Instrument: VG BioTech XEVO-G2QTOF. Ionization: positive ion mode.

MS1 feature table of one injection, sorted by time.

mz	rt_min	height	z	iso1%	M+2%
549.207	5.10	2.2e2	-	-	-
608.267	5.10	1.3e2	-	-	-
209.153	5.11	2.1e2	-	-	-
611.366	5.11	1.3e2	-	-	-
365.145	5.11	1.3e2	-	-	-
515.208	5.11	1.2e2	-	-	-
102.034	5.11	1.7e2	-	-	-
577.306	5.11	1.4e2	-	-	-
197.116	5.11	1.3e2	-	-	-
591.163	5.11	1.8e2	-	-	-
574.272	5.11	1.5e2	-	-	-
553.254	5.11	1.5e2	-	-	-
595.388	5.11	1.4e2	-	-	-
632.243	5.11	1.2e2	-	-	-
469.258	5.12	1.9e2	-	-	-
154.986	5.12	1.4e2	-	-	-
611.383	5.12	2.7e2	-	-	-
549.216	5.12	2.1e2	-	-	-
163.037	5.12	1.5e2	-	-	-
186.961	5.12	1.5e2	-	-	-
182.985	5.12	1.3e2	-	-	-
175.147	5.12	1.3e2	-	-	-
308.087	5.12	1.4e2	-	-	-
592.297	5.13	1.9e2	-	-	-
155.105	5.13	1.8e2	-	-	-
459.307	5.13	1.8e2	-	-	-
709.271	5.13	1.6e2	-	-	-
255.156	5.13	1.6e2	-	-	-
169.977	5.13	4.0e2	-	-	-
237.128	5.13	3.2e2	-	-	-
186.953	5.13	2.1e2	-	-	-
576.313	5.13	2.0e2	-	-	-
567.242	5.13	2.1e2	-	-	-
551.222	5.13	1.7e2	-	-	-
676.345	5.13	1.2e2	-	-	-
113.016	5.13	1.2e2	-	-	-
139.112	5.13	2.0e2	-	-	-
441.301	5.14	3.9e2	-	-	-
423.288	5.14	3.0e2	-	-	-
632.223	5.14	1.5e2	-	-	-
509.197	5.14	1.4e2	-	-	-
739.336	5.14	1.2e2	-	-	-
737.328	5.14	1.9e2	-	-	-
254.155	5.14	3.2e2	-	-	-
331.251	5.14	1.9e2	-	-	-
225.146	5.14	1.8e2	-	-	-
195.140	5.14	1.7e2	-	-	-
153.123	5.14	1.4e2	-	-	-
677.285	5.14	3.3e2	1	59	-
525.364	5.14	2.4e2	-	-	-
439.281	5.14	2.1e2	-	-	-
111.520	5.14	2.0e2	-	-	-
154.991	5.14	1.4e2	-	-	-
169.088	5.15	3.0e2	-	-	-
181.121	5.15	1.7e2	-	-	-
188.956	5.15	1.9e2	-	-	-
576.295	5.15	1.8e2	-	-	-
171.992	5.15	1.9e2	-	-	-
698.417	5.15	1.8e2	-	-	-
583.214	5.15	1.4e2	-	-	-
675.350	5.15	1.2e2	-	-	-
421.271	5.15	1.2e2	-	-	-
128.950	5.16	2.8e2	-	-	-
325.111	5.16	1.6e2	-	-	-
125.096	5.16	1.2e2	-	-	-
89.505	5.16	1.8e2	-	-	-
169.121	5.17	1.9e2	-	-	-
163.037	5.17	1.9e2	-	-	-
441.291	5.17	1.8e2	-	-	-
199.990	5.17	1.8e2	-	-	-
154.988	5.17	1.4e2	-	-	-
147.931	5.17	1.4e2	-	-	-
487.165	5.17	1.2e2	-	-	-
184.985	5.17	2.1e2	-	-	-
142.122	5.17	1.9e2	-	-	-
191.142	5.17	1.7e2	-	-	-
549.224	5.17	1.6e2	-	-	-
315.149	5.17	1.3e2	-	-	-
90.506	5.17	1.2e2	-	-	-
441.308	5.18	1.3e2	-	-	-
485.258	5.18	1.2e2	-	-	-
169.979	5.18	2.7e2	-	-	-
211.132	5.18	1.5e2	-	-	-
182.986	5.18	1.3e2	-	-	-
535.223	5.18	2.3e2	-	-	-
453.256	5.18	2.1e2	-	-	-
592.294	5.18	1.9e2	-	-	-
569.243	5.18	1.7e2	-	-	-
527.191	5.18	1.6e2	-	-	-
139.110	5.19	1.2e2	-	-	-
649.209	5.19	1.4e2	-	-	-
171.997	5.19	1.3e2	-	-	-
574.269	5.19	1.3e2	-	-	-
139.986	5.19	1.3e2	-	-	-
145.048	5.19	1.3e2	-	-	-
195.136	5.19	1.2e2	-	-	-
142.120	5.20	1.4e2	-	-	-
612.371	5.20	1.3e2	-	-	-
535.234	5.20	3.7e2	-	-	-
128.947	5.20	1.9e2	-	-	-
127.040	5.20	1.4e2	-	-	-
163.059	5.21	2.0e2	-	-	-
463.190	5.21	1.4e2	-	-	-
509.188	5.25	1.7e2	-	-	-
287.138	5.25	1.7e2	-	-	-
157.120	5.25	1.3e2	-	-	-
611.259	5.27	1.6e2	-	-	-
125.059	5.27	1.5e2	-	-	-
389.175	5.29	1.9e2	-	-	-
433.231	5.29	1.7e2	-	-	-
435.262	5.29	1.6e2	-	-	-
308.084	5.29	1.2e2	-	-	-
415.630	5.30	2.2e2	-	-	-
415.321	5.32	2.9e2	-	-	-
469.256	5.32	1.9e2	-	-	-
531.203	5.32	1.9e2	-	-	-
188.958	5.32	1.8e2	-	-	-
520.288	5.33	4.0e2	-	-	-
451.248	5.33	3.8e2	1	39	-
185.080	5.33	3.2e2	-	-	-
550.217	5.33	3.1e2	-	-	-
577.384	5.33	1.5e2	-	-	-
527.195	5.33	1.3e2	-	-	-
449.238	5.34	1.2e2	-	-	-
397.131	5.37	2.6e2	-	-	-
719.335	5.38	3.8e2	-	-	-
585.204	5.39	1.9e2	-	-	-
639.198	5.39	1.6e2	-	-	-
158.001	5.39	1.2e2	-	-	-
151.075	5.40	1.3e2	-	-	-
424.301	5.41	3.2e2	-	-	-
155.105	5.41	1.9e2	-	-	-
422.211	5.41	1.3e2	-	-	-
130.965	5.42	2.6e2	-	-	-
619.266	5.42	2.3e2	-	-	-
154.990	5.42	1.3e2	-	-	-
443.274	5.42	1.2e2	-	-	-
796.347	5.44	2.0e2	-	-	-
163.039	5.44	1.4e2	-	-	-
231.044	5.44	1.2e2	-	-	-
483.310	5.45	2.5e2	-	-	-
807.341	5.45	2.2e2	-	-	-
90.505	5.45	1.4e2	-	-	-
127.038	5.45	1.4e2	-	-	-
283.165	5.46	2.2e2	-	-	-
738.347	5.46	1.9e2	-	-	-
130.049	5.46	1.8e2	-	-	-
583.235	5.46	1.7e2	-	-	-
149.931	5.46	1.4e2	-	-	-
171.103	5.46	1.2e2	-	-	-
487.195	5.47	2.7e2	-	-	-
155.107	5.47	2.4e2	-	-	-
796.383	5.47	2.3e2	-	-	-
239.180	5.47	2.1e2	-	-	-
424.287	5.47	1.6e2	-	-	-
798.365	5.47	1.2e2	-	-	-
112.017	5.48	3.7e2	-	-	-
435.248	5.48	3.6e2	1	40	-
311.199	5.48	3.3e2	-	-	-
285.186	5.48	3.2e2	-	-	-
283.201	5.48	2.1e2	-	-	-
391.159	5.48	1.7e2	-	-	-
169.982	5.48	1.5e2	-	-	-
122.027	5.48	1.4e2	-	-	-
142.121	5.48	1.4e2	-	-	-
439.277	5.51	2.6e2	-	-	-
366.139	5.51	1.3e2	-	-	-
153.128	5.52	2.7e2	-	-	-
560.284	5.52	1.8e2	-	-	-
139.110	5.52	1.4e2	-	-	-
574.300	5.53	3.6e2	-	-	-
549.220	5.53	3.4e2	-	-	-
556.269	5.53	1.7e2	-	-	-
451.246	5.54	3.3e2	-	-	-
549.202	5.54	2.6e2	-	-	-
451.256	5.54	1.6e2	-	-	-
527.191	5.54	1.4e2	-	-	-
778.359	5.55	3.3e2	1	62	-
529.191	5.55	1.9e2	-	-	-
525.273	5.55	1.8e2	-	-	-
95.088	5.55	1.4e2	-	-	-
151.073	5.55	1.4e2	-	-	-
568.226	5.55	1.3e2	-	-	-
1184.416	5.57	3.7e2	-	-	-
299.159	5.57	2.9e2	-	-	-
525.284	5.57	1.7e2	-	-	-
109.065	5.57	1.6e2	-	-	-
641.180	5.57	1.4e2	-	-	-
107.086	5.59	3.5e2	-	-	-
1086.459	5.59	3.4e2	-	-	-
640.198	5.59	1.5e2	-	-	-
705.326	5.59	1.4e2	-	-	-
1167.435	5.59	1.3e2	-	-	-
107.084	5.61	1.2e2	-	-	-
705.348	5.64	1.6e2	-	-	-
585.207	5.65	1.3e2	-	-	-
594.238	5.66	3.6e2	-	-	-
423.287	5.66	3.6e2	-	-	-
597.243	5.66	2.9e2	-	-	-
596.257	5.66	2.6e2	-	-	-
